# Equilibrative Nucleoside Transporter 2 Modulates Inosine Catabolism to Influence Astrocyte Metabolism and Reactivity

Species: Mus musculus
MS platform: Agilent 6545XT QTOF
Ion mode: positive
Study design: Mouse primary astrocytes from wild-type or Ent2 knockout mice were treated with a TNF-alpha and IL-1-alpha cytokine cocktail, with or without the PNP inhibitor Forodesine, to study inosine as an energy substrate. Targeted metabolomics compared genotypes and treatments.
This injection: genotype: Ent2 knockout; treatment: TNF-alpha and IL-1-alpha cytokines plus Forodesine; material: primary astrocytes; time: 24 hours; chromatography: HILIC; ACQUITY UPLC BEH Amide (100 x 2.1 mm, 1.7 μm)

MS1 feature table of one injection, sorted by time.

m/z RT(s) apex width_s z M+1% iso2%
96.928 236 6.2e2 7 - - -
250.891 236 5.6e2 4 - - -
298.870 236 3.9e2 4 - - -
366.840 236 2.3e2 3 - - -
462.818 236 4.3e2 3 - - -
356.854 236 3.8e2 4 - - -
404.834 236 3.7e2 3 - - -
191.040 237 9.7e2 5 - - -
372.828 237 4.0e2 3 - - -
420.808 237 3.5e2 4 - - -
380.816 237 6.5e2 6 - - -
306.857 237 5.9e2 8 - - -
266.865 238 8.2e2 10 - - -
404.777 239 6.6e2 12 - - -
388.802 239 5.9e2 9 - - -
444.769 239 3.2e2 9 - - -
300.811 240 2.9e2 5 - - -
186.197 240 2.8e2 5 - - -
420.750 240 7.0e2 11 - - -
228.995 240 4.3e2 6 - - -
244.969 241 7.1e2 6 - - -
260.944 241 3.4e2 4 - - -
282.839 242 9.2e2 10 - - -
102.055 242 4.4e2 4 - - -
56.049 242 3.9e2 3 - - -
241.201 242 3.4e2 9 - - -
140.126 242 2.5e2 5 - - -
322.831 243 7.8e2 11 - - -
70.065 243 3.0e2 3 - - -
86.060 243 8.1e2 4 - - -
338.805 243 8.1e2 13 - - -
101.060 243 6.9e2 7 - - -
460.743 243 3.4e2 6 - - -
93.070 243 3.2e2 5 - - -
132.076 244 4.5e2 6 - - -
422.748 244 2.5e2 2 - - -
314.786 245 2.7e2 3 - - -
214.948 246 1.4e3 6 - - -
55.054 246 4.5e2 7 - - -
416.172 247 3.1e2 6 - - -
252.904 247 7.6e2 6 - - -
198.973 247 3.9e2 5 - - -
207.206 248 5.5e2 4 - - -
236.929 248 4.9e2 5 - - -
1067.371 248 4.4e2 2 - - -
657.140 248 4.1e2 3 - - -
324.059 248 2.6e2 4 - - -
561.153 248 6.1e2 5 - - -
370.244 248 5.1e2 6 - - -
575.150 248 3.6e2 3 - - -
232.919 248 3.1e2 3 - - -
523.198 249 1.3e3 5 - - -
199.036 249 1.2e3 7 - - -
80.974 249 6.7e2 6 - - -
71.073 249 6.4e2 6 - - -
306.088 249 5.7e2 6 - - -
268.877 249 4.9e2 4 - - -
545.180 249 4.4e2 3 - - -
352.859 249 3.8e2 5 - - -
361.086 249 8.3e2 7 - - -
240.099 249 8.1e2 6 - - -
283.110 250 1.3e3 6 - - -
155.117 250 3.7e2 20 - - -
403.133 250 3.2e2 5 - - -
399.043 250 1.1e3 6 - - -
386.119 250 6.2e2 6 - - -
441.089 250 4.8e2 6 - - -
384.065 251 1.1e3 7 - - -
448.073 251 9.8e2 3 - - -
426.112 251 6.2e2 5 - - -
336.087 251 5.3e2 5 - - -
321.066 251 5.2e2 6 - - -
464.046 251 4.8e2 2 - - -
432.100 251 3.9e2 2 - - -
56.049 251 3.7e2 9 - - -
383.168 251 3.1e2 3 - - -
228.926 252 1.1e3 3 - - -
184.938 252 3.0e2 2 - - -
244.901 252 6.6e2 4 - - -
100.075 252 5.7e2 6 - - -
200.912 252 4.8e2 3 - - -
322.831 252 3.3e2 5 - - -
276.191 253 9.0e2 5 - - -
269.233 253 6.5e2 18 - - -
55.054 253 5.8e2 74 - - -
169.133 253 4.3e2 27 - - -
375.097 253 3.1e2 4 - - -
255.218 253 1.1e3 20 - - -
165.054 254 4.5e2 38 - - -
598.044 254 3.6e2 2 - - -
113.071 254 2.5e2 3 - - -
140.126 255 3.9e2 13 - - -
293.163 255 3.7e2 4 - - -
276.000 255 7.1e2 5 - - -
99.099 255 5.5e2 17 - - -
614.017 255 3.7e2 2 - - -
291.974 256 9.7e2 6 - - -
195.003 256 8.2e2 6 - - -
238.044 256 5.8e2 4 - - -
273.192 258 3.8e2 6 - - -
